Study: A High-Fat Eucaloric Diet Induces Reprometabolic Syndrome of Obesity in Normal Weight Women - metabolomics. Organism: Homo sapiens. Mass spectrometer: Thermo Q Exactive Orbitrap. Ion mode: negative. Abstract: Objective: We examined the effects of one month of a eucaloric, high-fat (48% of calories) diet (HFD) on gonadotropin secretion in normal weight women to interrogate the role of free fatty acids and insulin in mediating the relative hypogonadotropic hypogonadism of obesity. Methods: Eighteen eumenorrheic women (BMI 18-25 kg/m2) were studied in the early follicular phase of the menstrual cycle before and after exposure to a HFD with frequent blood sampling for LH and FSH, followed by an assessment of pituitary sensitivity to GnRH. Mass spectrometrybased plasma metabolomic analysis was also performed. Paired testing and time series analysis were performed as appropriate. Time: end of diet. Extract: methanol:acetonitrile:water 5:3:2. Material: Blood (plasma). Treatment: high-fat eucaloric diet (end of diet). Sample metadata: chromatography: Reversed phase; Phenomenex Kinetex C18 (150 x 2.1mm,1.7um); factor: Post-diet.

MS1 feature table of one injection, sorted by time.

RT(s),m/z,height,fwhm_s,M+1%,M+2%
209,235.074,1.4e5,39,-,-
209,367.297,6.7e4,2,-,-
209,351.252,1.8e5,4,-,-
209,445.372,1.6e5,3,-,-
209,70.816,1.2e5,2,-,-
209,402.313,1.0e5,2,-,-
209,589.518,1.0e5,2,-,-
209,343.286,8.4e4,3,-,-
209,381.313,7.8e4,3,-,-
209,701.540,6.9e4,4,-,-
209,362.287,6.7e4,3,-,-
209,423.182,6.5e4,2,-,-
210,757.658,1.4e5,3,-,-
210,85.003,2.6e5,24,-,-
210,162.030,1.6e5,31,-,-
210,164.057,1.5e5,26,-,-
210,183.042,1.0e5,14,-,-
210,248.080,8.9e4,16,-,-
210,112.014,8.7e4,9,-,-
210,106.028,8.6e4,19,-,-
210,168.077,7.1e4,3,-,-
210,194.048,5.8e4,6,-,-
211,226.084,3.3e5,31,-,-
211,319.143,1.0e5,24,-,-
211,162.086,7.5e4,10,-,-
211,238.093,6.8e4,2,-,-
211,139.014,6.4e4,3,-,-
211,108.040,5.6e4,3,-,-
211,111.038,5.5e4,3,-,-
211,344.138,6.8e4,9,-,-
211,303.112,9.9e4,25,-,-
211,215.094,8.4e4,13,-,-
211,551.363,7.1e4,4,-,-
211,657.335,6.8e4,4,-,-
211,598.371,6.4e4,6,-,-
212,273.111,8.2e4,5,-,-
212,135.062,6.3e4,3,-,-
212,214.092,1.7e5,15,-,-
212,296.127,7.7e4,14,-,-
212,238.110,7.0e4,2,-,-
